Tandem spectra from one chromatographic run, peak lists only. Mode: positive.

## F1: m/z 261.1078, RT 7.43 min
```
177.1006;1.00
163.0655;0.86
199.1120;0.69
238.8771;0.69
203.1019;0.66
238.8573;0.66
236.8907;0.57
237.8943;0.51
204.0860;0.46
229.8536;0.46
```

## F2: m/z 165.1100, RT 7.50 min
```
165.1105;1.00
83.0530;0.14
124.0830;0.13
148.0784;0.07
147.0893;0.06
106.0306;0.06
111.9385;0.04
121.0255;0.04
137.0906;0.04
123.0782;0.04
149.0645;0.04
116.9465;0.03
134.0645;0.03
```

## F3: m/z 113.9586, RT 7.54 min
```
113.9588;1.00
90.9418;0.51
100.9380;0.14
108.9532;0.09
```

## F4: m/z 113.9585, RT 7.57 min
```
113.9589;1.00
90.9416;0.47
100.9378;0.14
108.9527;0.07
```

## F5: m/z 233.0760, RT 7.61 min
```
233.0769;1.00
197.0170;0.14
105.0275;0.11
208.9730;0.10
220.8222;0.09
209.0723;0.08
215.0377;0.07
186.9472;0.07
149.9402;0.07
209.9223;0.07
213.9045;0.07
208.9954;0.06
108.9558;0.06
227.0577;0.06
192.9818;0.06
221.0718;0.05
137.0489;0.05
196.9198;0.05
209.9434;0.05
228.9582;0.05
226.8861;0.04
230.9910;0.04
206.9137;0.04
226.9761;0.04
```

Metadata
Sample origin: Homo sapiens
Acquired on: maXis
Material: skin
Clinical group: healthy
Title: DrugMetabolism
